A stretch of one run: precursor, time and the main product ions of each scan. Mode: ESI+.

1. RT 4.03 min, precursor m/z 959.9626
177.0545[9%]
208.1053[7%]
265.1562[3%]
320.9772[7%]
407.7639[3%]
640.7065[9%]
727.7006[4%]
796.5540[4%]
813.6705[12%]
846.8628[6%]
861.1961[7%]
862.1419[7%]
869.0292[6%]
884.9025[3%]
886.8442[3%]
892.6108[7%]
901.1523[3%]
950.6600[3%]
953.9376[6%]
955.9720[4%]
957.9792[6%]
959.9636[100%]

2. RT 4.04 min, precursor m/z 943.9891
62.0494[6%]
227.9981[8%]
437.2104[11%]
626.3890[11%]
685.4785[5%]
728.6721[7%]
808.7025[7%]
847.9499[9%]
848.0961[5%]
868.3434[10%]
899.1652[11%]
901.6062[7%]
931.5684[5%]
943.9918[100%]

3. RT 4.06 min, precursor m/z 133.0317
105.0069[33%]
112.9750[24%]
131.0548[15%]
133.0299[100%]

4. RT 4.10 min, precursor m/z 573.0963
99.9795[22%]
161.0137[23%]
172.0385[25%]
185.0128[28%]
206.0222[24%]
224.0036[24%]
228.8309[26%]
233.0291[24%]
236.9883[22%]
261.0215[43%]
287.0457[69%]
292.0762[24%]
379.0366[25%]
380.1231[32%]
381.0897[28%]
402.0371[25%]
411.0459[27%]
423.0126[38%]
423.0666[26%]
475.6837[23%]
555.0895[41%]
573.0951[100%]

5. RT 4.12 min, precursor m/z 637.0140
192.9746[33%]
203.0550[27%]
204.9925[28%]
226.9860[28%]
231.0476[26%]
252.9700[45%]
269.9713[34%]
272.0111[28%]
276.9703[26%]
279.0463[31%]
283.1445[28%]
336.9242[27%]
340.9784[28%]
353.0856[35%]
363.9843[28%]
365.1134[41%]
442.9770[30%]
444.9897[100%]
447.2108[28%]
450.9937[29%]
489.0766[30%]
554.9535[30%]

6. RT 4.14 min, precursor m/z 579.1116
133.0341[32%]
139.0373[23%]
188.9754[23%]
202.9700[27%]
203.0638[26%]
208.0250[25%]
215.0181[26%]
236.9977[100%]
237.9992[52%]
277.9530[25%]
281.0800[24%]
352.9922[23%]
365.1063[87%]
366.1021[31%]
377.1700[23%]
383.0641[28%]
384.0769[26%]
390.9403[25%]
402.0410[25%]
434.0225[23%]
450.9942[24%]
467.9074[27%]

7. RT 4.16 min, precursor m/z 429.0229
98.9797[9%]
132.9881[27%]
150.0592[9%]
158.9886[8%]
162.9935[9%]
176.9753[7%]
189.9941[9%]
191.9952[12%]
236.9980[100%]
237.9956[8%]
247.0579[8%]
268.1250[8%]
270.0173[9%]
272.0671[10%]
281.0602[8%]
287.0553[10%]
300.3292[8%]
323.0191[10%]
334.2574[11%]
347.0574[8%]
363.9732[9%]
393.3235[9%]

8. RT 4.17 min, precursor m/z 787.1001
150.0519[24%]
266.1356[24%]
286.1279[25%]
291.0032[35%]
312.9865[69%]
345.9763[27%]
354.9646[26%]
359.9244[24%]
365.1053[53%]
372.8950[28%]
402.9791[24%]
407.0218[38%]
444.9935[37%]
469.0314[27%]
501.0341[29%]
509.8429[28%]
534.0054[35%]
595.0837[100%]
599.0609[38%]
626.9525[25%]
710.9149[25%]
787.0908[39%]

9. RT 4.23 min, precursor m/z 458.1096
146.0226[24%]
163.0608[36%]
177.0414[25%]
191.0014[41%]
191.0415[64%]
200.0433[40%]
201.0478[24%]
219.0198[25%]
230.1346[47%]
250.9746[27%]
262.0306[28%]
270.0980[31%]
272.0688[24%]
276.1428[63%]
281.0688[61%]
287.0523[40%]
314.1581[24%]
346.9979[33%]
362.0965[100%]
363.0991[24%]
394.0533[25%]
438.1902[59%]

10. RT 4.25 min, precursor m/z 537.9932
112.1373[45%]
170.0070[44%]
174.9858[43%]
183.9970[49%]
218.9657[41%]
226.9962[45%]
239.9886[47%]
249.9472[43%]
287.0480[63%]
293.0661[44%]
319.0260[41%]
345.0851[43%]
375.9759[47%]
402.0429[100%]
405.4940[42%]
407.0336[41%]
409.0226[79%]
420.9949[53%]
425.0283[42%]
441.9830[41%]
498.4903[53%]
525.0391[42%]

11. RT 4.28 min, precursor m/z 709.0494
160.0838[9%]
275.9451[8%]
300.0015[10%]
325.0344[9%]
327.9886[9%]
363.9349[11%]
365.1060[100%]
366.1097[27%]
413.9645[9%]
421.5133[8%]
423.0108[17%]
477.9376[8%]
514.0681[11%]
517.0283[14%]
520.9750[14%]
525.0117[8%]
537.9742[11%]
569.4546[8%]
573.1006[13%]
602.5964[8%]
666.9478[8%]
699.0638[8%]

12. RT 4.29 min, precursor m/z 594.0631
128.9075[16%]
180.0035[22%]
212.0142[24%]
238.9625[16%]
246.0052[18%]
255.0079[19%]
267.9684[16%]
308.0207[46%]
309.9665[17%]
313.9571[16%]
336.0048[16%]
402.0397[100%]
402.1327[18%]
407.0214[18%]
412.4766[18%]
423.0098[21%]
451.4267[24%]
460.9581[26%]
478.9771[20%]
498.0544[40%]
498.5545[49%]
500.0528[16%]

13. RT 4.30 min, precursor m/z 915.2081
145.0450[19%]
216.0176[21%]
279.0396[19%]
365.1043[78%]
395.4679[20%]
398.0866[24%]
414.0009[19%]
449.9911[20%]
490.0050[21%]
536.9874[20%]
551.4823[24%]
556.0785[20%]
569.6635[20%]
573.0993[100%]
624.0419[31%]
632.4669[21%]
652.9666[19%]
653.9954[32%]
659.4594[19%]
663.9822[24%]
728.0201[35%]
743.9185[21%]

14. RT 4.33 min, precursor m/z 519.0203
126.9547[35%]
163.9876[49%]
194.9855[29%]
198.9773[31%]
202.0132[31%]
204.0014[49%]
206.0004[31%]
212.9995[42%]
225.9913[43%]
230.9822[100%]
248.9911[48%]
249.0937[32%]
272.0633[49%]
287.0533[54%]
326.9994[33%]
327.9920[31%]
336.0022[59%]
423.0109[89%]
423.0482[32%]
446.9707[30%]
468.0963[32%]
516.6594[31%]

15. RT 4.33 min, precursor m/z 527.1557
61.0819[29%]
102.9807[28%]
171.9731[32%]
186.9997[30%]
189.0133[35%]
200.0026[31%]
203.0512[32%]
206.9934[33%]
210.0147[29%]
261.0274[29%]
273.9530[31%]
311.9935[29%]
319.0060[28%]
335.0937[32%]
335.9826[30%]
339.9058[31%]
345.9757[28%]
351.9501[31%]
362.0930[52%]
365.1031[67%]
423.0123[85%]
527.1608[100%]

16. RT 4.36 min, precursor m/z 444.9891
121.9776[36%]
130.0453[36%]
165.0590[34%]
181.9735[37%]
182.0111[36%]
182.0379[34%]
185.0191[33%]
188.9609[37%]
189.0135[33%]
192.0005[36%]
215.0109[34%]
230.9821[38%]
250.9774[34%]
252.9773[38%]
272.0665[34%]
287.0548[57%]
291.0050[37%]
298.9823[36%]
321.0090[57%]
329.9963[34%]
402.0405[100%]
444.9885[48%]

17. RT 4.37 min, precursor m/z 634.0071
204.0167[34%]
209.9657[35%]
228.9871[30%]
252.9665[37%]
270.9801[37%]
276.9712[33%]
334.9698[35%]
349.9864[34%]
363.0208[33%]
385.4577[30%]
402.0566[30%]
410.0441[33%]
426.4437[30%]
442.1313[33%]
443.1273[50%]
444.9857[100%]
446.9681[31%]
450.9838[52%]
452.0013[30%]
453.9824[33%]
464.9695[49%]
504.0472[50%]

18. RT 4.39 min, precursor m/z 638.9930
130.0480[48%]
191.0425[38%]
232.0084[37%]
233.0016[35%]
242.0537[39%]
270.9791[79%]
272.0599[38%]
281.0799[34%]
286.9847[35%]
287.0803[35%]
353.0930[56%]
365.1019[55%]
394.0175[37%]
400.4552[35%]
402.9698[47%]
444.9897[100%]
449.9572[36%]
451.4688[39%]
471.7743[41%]
483.0626[51%]
562.0319[35%]
610.6545[40%]

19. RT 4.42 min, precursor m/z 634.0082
127.0354[43%]
149.0593[44%]
260.9819[46%]
281.9643[43%]
285.9795[51%]
293.0762[43%]
345.9722[72%]
363.9812[48%]
395.0462[43%]
423.0336[44%]
438.9787[57%]
439.9789[47%]
441.9843[100%]
443.1201[74%]
444.9892[71%]
445.1311[67%]
450.9837[75%]
451.0210[51%]
456.5034[44%]
464.9684[65%]
542.1478[46%]
542.9400[43%]

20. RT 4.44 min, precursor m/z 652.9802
272.0652[32%]
281.0701[41%]
283.0609[19%]
294.9964[22%]
295.0989[21%]
298.9930[19%]
362.0969[100%]
379.0497[19%]
397.0503[25%]
417.9520[20%]
423.0133[21%]
429.9837[21%]
441.0909[24%]
458.1137[24%]
460.0930[19%]
465.0079[20%]
470.9670[19%]
476.0508[21%]
478.9687[19%]
498.0559[30%]
556.9781[19%]
573.0954[32%]

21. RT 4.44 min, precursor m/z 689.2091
215.9945[25%]
239.9831[27%]
255.0121[37%]
260.9876[25%]
281.0734[24%]
317.0696[23%]
323.0331[23%]
350.9772[24%]
388.9648[23%]
403.0411[38%]
420.0446[23%]
462.0660[23%]
478.9557[34%]
495.5771[25%]
498.0519[100%]
498.5587[48%]
499.0634[35%]
527.1609[52%]
530.9946[25%]
559.4747[26%]
592.0510[30%]
689.2145[60%]

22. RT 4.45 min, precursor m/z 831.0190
215.0150[82%]
255.0145[29%]
338.9991[43%]
363.9653[30%]
365.1060[36%]
444.9875[90%]
445.9818[35%]
446.9626[100%]
451.0053[37%]
461.9634[29%]
464.9730[54%]
479.9617[34%]
528.9978[37%]
565.1154[36%]
569.0466[33%]
637.0173[63%]
638.0126[47%]
638.9948[74%]
639.9823[51%]
640.0709[30%]
641.0165[31%]
782.1487[30%]

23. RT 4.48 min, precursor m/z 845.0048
306.0292[52%]
322.0009[47%]
342.9823[56%]
345.0260[57%]
362.9509[47%]
365.1061[88%]
375.4532[60%]
389.0080[52%]
401.4510[47%]
432.0773[61%]
437.1509[54%]
460.9572[89%]
461.4635[51%]
466.0722[49%]
478.9634[90%]
504.0567[48%]
504.9457[53%]
559.5172[54%]
574.1256[49%]
665.6285[53%]
807.9849[59%]
808.0192[100%]

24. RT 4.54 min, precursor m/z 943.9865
259.0672[30%]
365.1037[41%]
366.1013[27%]
410.4794[34%]
424.9748[27%]
432.5195[27%]
446.9690[27%]
460.9549[45%]
462.4807[27%]
468.9317[31%]
469.9603[30%]
474.4565[33%]
478.9613[50%]
509.3034[27%]
604.4529[28%]
653.9945[28%]
656.0364[26%]
680.1047[35%]
689.2122[34%]
755.5671[30%]
758.1498[30%]
943.9927[100%]

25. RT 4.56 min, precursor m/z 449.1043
130.0495[30%]
133.0157[22%]
183.0323[23%]
200.0482[24%]
204.0027[25%]
209.0475[22%]
209.9975[23%]
225.9874[22%]
242.0610[25%]
245.0391[22%]
246.0083[44%]
256.9906[28%]
257.1373[22%]
285.8282[29%]
287.0519[100%]
296.1111[23%]
321.0164[24%]
326.9955[27%]
353.0919[88%]
354.1028[36%]
382.0332[25%]
402.0448[37%]

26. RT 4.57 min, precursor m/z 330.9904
84.8782[26%]
146.0250[22%]
147.0217[23%]
171.9706[23%]
175.9896[40%]
179.0017[30%]
201.0428[25%]
222.9879[32%]
223.9886[29%]
239.9848[39%]
248.9618[98%]
249.0217[25%]
266.9739[100%]
267.9782[29%]
268.9798[26%]
284.9854[38%]
287.0519[58%]
302.9937[36%]
310.0435[27%]
312.9762[62%]
314.0910[24%]
330.9930[24%]

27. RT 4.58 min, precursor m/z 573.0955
183.0265[19%]
192.0335[19%]
200.0393[17%]
209.9917[17%]
219.0168[22%]
236.9712[17%]
243.0177[27%]
248.9944[19%]
259.0544[19%]
280.0438[18%]
287.0536[100%]
288.0587[17%]
326.9987[19%]
336.9933[17%]
350.0164[18%]
423.0002[22%]
423.0581[17%]
433.4962[22%]
442.0019[17%]
466.9397[26%]
477.0917[34%]
573.1015[45%]

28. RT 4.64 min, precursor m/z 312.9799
85.0927[33%]
147.0169[42%]
159.0146[37%]
183.1319[35%]
186.9902[36%]
189.8075[35%]
191.0151[34%]
197.0044[50%]
222.9827[47%]
228.0642[48%]
230.0811[45%]
240.9660[36%]
248.9639[82%]
250.0023[39%]
258.8951[34%]
266.9773[100%]
276.9080[55%]
284.9824[43%]
287.9708[32%]
294.1097[61%]
294.9150[80%]
295.1007[53%]

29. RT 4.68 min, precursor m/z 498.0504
190.9958[40%]
198.0162[25%]
203.9934[26%]
212.9927[36%]
215.0180[33%]
255.0016[25%]
303.9241[25%]
305.9872[25%]
308.0232[100%]
340.9665[25%]
356.9792[25%]
397.4279[30%]
402.0368[48%]
405.0013[46%]
411.0564[46%]
415.0616[25%]
423.0051[50%]
427.0026[25%]
435.1791[25%]
442.0132[26%]
451.0082[25%]
465.4623[28%]

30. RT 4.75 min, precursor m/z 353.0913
134.0291[17%]
143.0060[22%]
146.0241[29%]
155.0296[20%]
170.0340[22%]
182.0366[27%]
184.0291[16%]
189.0043[27%]
189.0381[16%]
191.0384[40%]
200.0410[27%]
201.0042[32%]
205.0047[19%]
215.0249[24%]
224.9987[16%]
243.0565[19%]
263.0583[20%]
272.0655[86%]
273.0674[16%]
281.0691[20%]
351.0092[17%]
353.0944[100%]

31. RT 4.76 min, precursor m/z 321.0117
130.0505[73%]
131.0547[56%]
136.0027[47%]
165.9930[54%]
175.0014[44%]
187.9922[43%]
189.0074[71%]
195.0438[43%]
200.9375[44%]
208.9783[44%]
217.9425[44%]
222.9953[43%]
230.9281[48%]
239.9882[83%]
247.9680[52%]
248.9703[44%]
248.9942[100%]
272.0587[47%]
286.9589[44%]
296.9122[45%]
297.9138[79%]
319.0756[45%]

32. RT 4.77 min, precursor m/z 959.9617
132.1019[13%]
271.0605[12%]
365.1081[23%]
390.9755[12%]
444.9799[12%]
552.4305[13%]
570.9646[9%]
580.0445[10%]
651.4493[9%]
666.8499[12%]
687.3022[12%]
688.3977[12%]
705.1821[10%]
715.5881[10%]
730.3212[12%]
730.9072[10%]
772.9916[9%]
796.5146[14%]
806.0406[10%]
893.9423[13%]
900.8358[10%]
959.9647[100%]

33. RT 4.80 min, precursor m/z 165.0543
88.9498[36%]
97.9631[60%]
99.0092[50%]
115.0050[48%]
115.9656[39%]
118.9892[38%]
120.0067[49%]
124.9716[55%]
124.9992[42%]
129.0135[51%]
133.9824[90%]
134.9403[35%]
140.9883[91%]
142.9875[88%]
143.0123[100%]
143.9844[59%]
147.0603[38%]
152.9527[44%]
155.0135[63%]
158.9913[49%]
159.0160[57%]
162.9958[37%]

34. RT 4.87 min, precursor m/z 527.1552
147.8549[30%]
153.0289[31%]
161.0212[29%]
191.0370[30%]
200.0393[48%]
203.0464[37%]
292.8787[30%]
321.9614[30%]
353.0947[100%]
354.9904[33%]
370.9651[29%]
384.0144[30%]
386.3409[34%]
389.9459[32%]
403.9573[41%]
423.0049[35%]
424.4133[34%]
434.9178[39%]
443.9862[31%]
487.3888[30%]
487.5117[29%]
527.1564[58%]

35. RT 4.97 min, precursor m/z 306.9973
115.0968[44%]
147.0242[43%]
160.0058[50%]
169.9967[45%]
177.0890[44%]
200.9040[43%]
204.9855[64%]
211.9505[47%]
221.0133[100%]
230.9328[54%]
233.9803[43%]
234.9493[52%]
238.9562[43%]
247.0702[45%]
247.9609[46%]
261.9147[43%]
263.0103[45%]
263.9059[61%]
271.9455[56%]
285.9595[49%]
288.9788[55%]
307.0000[67%]

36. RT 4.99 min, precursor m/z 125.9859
97.9612[92%]
110.0088[100%]
110.9735[63%]
115.0264[82%]

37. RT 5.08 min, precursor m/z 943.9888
424.0854[15%]
464.9347[12%]
527.1655[14%]
590.0025[16%]
687.6829[15%]
705.7051[15%]
710.5585[14%]
718.4268[12%]
718.9066[15%]
727.2606[13%]
734.7946[11%]
776.4072[14%]
790.2177[12%]
792.7433[16%]
792.8925[18%]
802.7012[14%]
805.2954[13%]
814.8736[13%]
849.7591[16%]
928.6567[13%]
928.7294[11%]
943.9917[100%]

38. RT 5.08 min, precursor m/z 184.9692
97.9907[38%]
102.9686[37%]
106.9688[36%]
111.0030[38%]
115.9701[37%]
116.9649[41%]
124.0094[43%]
125.0024[46%]
129.9914[37%]
133.9796[68%]
134.9424[50%]
142.9827[100%]
143.9858[41%]
146.0092[36%]
149.9892[60%]
152.9530[45%]
153.9998[36%]
156.9747[55%]
163.9596[59%]
166.9602[76%]
182.9811[37%]
184.9712[71%]

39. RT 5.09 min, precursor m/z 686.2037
272.0631[29%]
325.1096[15%]
332.9781[16%]
353.1169[19%]
354.0857[16%]
357.0618[16%]
423.9216[14%]
425.4095[15%]
509.1238[15%]
525.4399[14%]
527.1566[100%]
530.5860[17%]
546.9235[14%]
554.0492[17%]
555.3280[14%]
568.4248[16%]
569.9557[16%]
580.9118[28%]
584.0416[17%]
587.7678[15%]
599.7335[17%]
599.9332[15%]

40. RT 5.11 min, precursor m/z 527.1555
184.0401[27%]
190.0021[25%]
191.0343[23%]
228.9842[32%]
262.9798[26%]
267.2363[23%]
348.2325[32%]
352.9339[26%]
353.0894[100%]
354.0898[42%]
381.0657[24%]
393.4413[22%]
393.8399[23%]
402.9865[22%]
423.2545[27%]
433.9685[26%]
434.1218[26%]
441.4084[25%]
466.2008[24%]
484.3987[24%]
487.0244[24%]
527.1552[48%]

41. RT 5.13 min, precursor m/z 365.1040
71.9071[26%]
110.9756[35%]
149.9811[25%]
153.9889[29%]
155.0060[26%]
155.9261[30%]
173.9821[26%]
185.0100[27%]
232.0493[29%]
240.0891[26%]
247.0076[27%]
258.9957[28%]
263.8818[28%]
272.0647[27%]
286.9153[30%]
298.9964[27%]
301.8784[26%]
305.9386[28%]
312.0569[30%]
317.9626[27%]
328.8068[26%]
365.1041[100%]

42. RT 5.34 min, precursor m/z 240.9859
108.9629[18%]
110.0118[16%]
144.9527[15%]
149.0108[16%]
152.0268[17%]
156.9785[17%]
160.0007[17%]
162.9749[100%]
170.9727[17%]
172.9605[17%]
180.9854[50%]
182.0340[15%]
185.9500[18%]
191.0179[17%]
198.9935[21%]
200.0084[16%]
200.0478[17%]
200.9913[17%]
204.9441[16%]
221.9721[15%]
226.9393[16%]
229.0596[16%]

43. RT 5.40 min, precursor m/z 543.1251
245.0111[22%]
279.0343[40%]
284.9815[21%]
285.9729[20%]
290.9792[24%]
291.0336[20%]
311.0705[20%]
313.0415[20%]
313.9642[27%]
321.0472[28%]
353.0296[21%]
376.6680[21%]
386.0518[22%]
409.0664[29%]
447.5305[21%]
452.9748[20%]
454.0845[21%]
458.0517[21%]
465.0636[33%]
498.4948[22%]
540.1076[20%]
543.1289[100%]

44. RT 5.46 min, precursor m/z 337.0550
50.9147[30%]
98.9240[27%]
98.9757[29%]
116.9670[26%]
117.9629[29%]
133.0303[26%]
150.0605[48%]
156.0781[26%]
161.9967[35%]
181.0089[25%]
206.0143[38%]
207.0162[25%]
208.0190[27%]
213.9848[29%]
224.0227[38%]
245.0357[33%]
264.0882[25%]
272.0615[27%]
272.1681[29%]
335.0945[30%]
335.1553[25%]
337.0511[100%]

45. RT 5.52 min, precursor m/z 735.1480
179.0317[31%]
227.9891[35%]
261.0254[47%]
279.0396[60%]
287.9809[30%]
321.0512[43%]
423.0781[45%]
458.5285[31%]
474.4004[35%]
516.0948[31%]
526.9822[36%]
527.1541[46%]
533.0585[31%]
539.6084[33%]
540.4866[31%]
543.1393[30%]
552.3840[30%]
562.0980[32%]
594.5140[31%]
617.1152[39%]
639.1219[33%]
735.1509[100%]

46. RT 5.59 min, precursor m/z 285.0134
128.0170[41%]
134.9796[57%]
140.9860[51%]
152.0564[100%]
155.0118[44%]
166.0214[45%]
185.9554[62%]
191.0289[50%]
193.9484[41%]
195.9423[43%]
197.0547[46%]
209.9937[50%]
225.0061[58%]
230.0208[41%]
230.9599[52%]
246.9577[41%]
253.1281[44%]
267.9555[41%]
268.9331[42%]
270.0007[41%]
282.9438[43%]
285.0103[69%]

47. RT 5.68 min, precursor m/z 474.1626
145.0533[28%]
150.9155[25%]
229.0806[25%]
276.0898[100%]
314.3308[28%]
316.8395[26%]
335.8663[26%]
341.9921[27%]
351.6781[26%]
363.9843[28%]
364.9336[25%]
376.3786[25%]
377.7188[27%]
382.6672[26%]
401.3952[30%]
405.6823[27%]
415.9376[30%]
423.8482[33%]
426.8632[25%]
439.0318[31%]
456.1480[27%]
457.1389[37%]

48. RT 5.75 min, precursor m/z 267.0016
114.9687[35%]
116.1060[34%]
135.0072[54%]
137.0447[100%]
143.0098[42%]
144.0488[38%]
154.9713[37%]
155.0852[39%]
171.0015[36%]
200.0448[44%]
209.9916[39%]
212.9098[36%]
216.9248[50%]
219.9732[40%]
232.9711[34%]
233.9283[39%]
243.9877[38%]
244.9330[36%]
248.9650[74%]
249.0999[34%]
255.1476[43%]
264.9229[35%]

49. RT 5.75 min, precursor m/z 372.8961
143.0051[21%]
148.0725[21%]
204.0508[21%]
224.0450[21%]
241.2367[21%]
248.9932[45%]
253.9639[21%]
262.9422[20%]
270.8606[20%]
280.0131[22%]
285.9255[20%]
290.9077[20%]
310.9825[26%]
314.9302[22%]
316.9135[24%]
317.2747[26%]
318.8644[21%]
321.8792[23%]
336.8850[48%]
352.8909[36%]
354.8865[100%]
372.8911[55%]

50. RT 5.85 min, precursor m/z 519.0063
281.0633[41%]
287.9269[46%]
329.0448[53%]
347.1942[60%]
352.8725[46%]
357.8140[46%]
359.8787[58%]
386.4185[47%]
388.8352[45%]
391.9319[51%]
419.3151[45%]
422.0769[56%]
433.0410[55%]
446.0464[43%]
452.4879[56%]
465.4239[41%]
466.8065[56%]
497.4472[44%]
498.4979[75%]
503.1816[56%]
507.5020[100%]
508.9849[45%]

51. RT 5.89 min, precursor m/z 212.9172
97.0107[16%]
108.9587[17%]
116.9435[16%]
124.9732[42%]
128.0018[15%]
131.9786[16%]
132.9904[15%]
133.9799[100%]
140.9818[24%]
142.9886[29%]
149.9885[39%]
157.0108[16%]
163.9610[23%]
164.9640[18%]
166.0018[18%]
169.0332[17%]
172.9707[38%]
173.0337[19%]
181.0091[18%]
182.9812[20%]
194.9495[16%]
200.9472[29%]

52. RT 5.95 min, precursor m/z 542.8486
241.0300[34%]
330.9951[38%]
332.8679[37%]
368.8803[39%]
369.8971[34%]
390.2169[36%]
393.8952[36%]
395.9822[38%]
410.8462[55%]
412.3271[34%]
419.4536[39%]
430.8480[37%]
446.8651[61%]
447.8699[59%]
459.7899[46%]
464.8651[55%]
464.9863[34%]
472.8680[55%]
480.9991[36%]
498.4923[100%]
507.4899[64%]
507.9982[49%]

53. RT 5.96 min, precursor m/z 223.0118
100.0471[39%]
116.9255[37%]
117.9394[39%]
118.9524[39%]
130.0636[67%]
134.9379[84%]
152.9516[60%]
158.0592[36%]
162.9356[100%]
165.9241[39%]
172.0335[38%]
172.9713[37%]
174.9955[50%]
175.0885[39%]
180.9458[63%]
184.9684[52%]
191.9179[37%]
198.9691[36%]
205.0553[41%]
207.9967[43%]
213.9183[40%]
217.9721[37%]

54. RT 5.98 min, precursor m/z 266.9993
99.9795[44%]
136.0611[48%]
136.9310[40%]
137.0443[83%]
153.0586[56%]
180.9466[73%]
189.1041[38%]
195.9841[48%]
198.9562[100%]
201.0055[44%]
201.9626[47%]
216.9691[44%]
220.0207[39%]
226.9934[40%]
231.9192[40%]
241.9512[51%]
246.0116[38%]
247.0735[38%]
248.1689[39%]
256.0574[41%]
260.9179[49%]
265.0075[44%]

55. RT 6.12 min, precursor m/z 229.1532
119.9566[28%]
124.9786[26%]
142.0865[27%]
143.0005[28%]
150.9570[27%]
158.0219[32%]
161.0389[31%]
173.9297[31%]
179.0503[30%]
189.0165[27%]
191.9426[56%]
192.9580[27%]
193.9872[27%]
199.0560[29%]
200.9470[60%]
206.0247[34%]
208.9613[26%]
217.0555[30%]
224.9810[27%]
227.0652[28%]
227.1431[29%]
229.1552[100%]

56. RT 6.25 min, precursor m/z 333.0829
141.0591[33%]
189.9801[32%]
215.0571[32%]
227.2809[31%]
237.0508[27%]
247.9086[34%]
248.9678[52%]
254.9063[31%]
261.0558[32%]
266.9736[100%]
270.8995[28%]
279.2788[40%]
284.9760[42%]
285.0183[46%]
285.9996[30%]
286.9950[32%]
294.9211[37%]
302.9991[39%]
310.8879[28%]
312.9718[54%]
330.9830[37%]
333.0869[47%]

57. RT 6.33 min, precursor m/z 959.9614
152.0538[6%]
212.9158[5%]
276.0906[9%]
291.0722[10%]
321.0486[5%]
329.0810[9%]
351.1188[6%]
354.8969[11%]
442.4748[6%]
681.4440[6%]
742.3409[6%]
764.6867[7%]
768.5085[6%]
774.9897[5%]
787.9109[8%]
810.3215[6%]
838.8026[6%]
864.3748[6%]
953.2933[8%]
956.9383[6%]
957.9722[7%]
959.9619[100%]

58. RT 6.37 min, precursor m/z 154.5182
92.9979[22%]
101.0002[17%]
104.9993[21%]
106.9623[18%]
109.0334[18%]
112.9918[19%]
115.9691[19%]
116.9329[36%]
120.0067[21%]
124.9748[19%]
124.9923[23%]
126.9696[21%]
128.0372[19%]
133.9776[100%]
134.0033[40%]
134.9435[60%]
139.0035[22%]
140.9871[17%]
142.0375[26%]
142.9863[21%]
143.0141[24%]
152.9504[31%]

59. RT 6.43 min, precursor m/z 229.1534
110.0116[15%]
111.0089[13%]
134.9470[13%]
142.0869[34%]
142.9907[14%]
143.0883[15%]
143.9723[14%]
163.0108[14%]
164.1683[14%]
176.0144[14%]
181.9824[15%]
183.9454[14%]
184.9394[13%]
190.0210[12%]
191.0085[13%]
194.9076[21%]
195.9113[14%]
198.0104[13%]
204.0166[12%]
220.0261[13%]
227.0090[20%]
229.1550[100%]

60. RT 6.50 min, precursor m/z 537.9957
206.9561[46%]
219.0242[46%]
241.9814[56%]
248.9976[75%]
253.9965[47%]
267.9665[67%]
276.9740[50%]
290.9754[50%]
314.0413[52%]
324.9766[47%]
349.0380[46%]
354.9675[56%]
399.2338[49%]
409.0141[65%]
441.9840[100%]
443.4829[47%]
450.9826[66%]
464.9842[60%]
506.8971[55%]
507.5045[47%]
508.0110[71%]
510.5874[46%]

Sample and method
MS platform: maXis
Run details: dose: 10 mg per 100 uL; run type: medium control; material: plant feed
Project: Autism MIA mouse model 20140808
MassIVE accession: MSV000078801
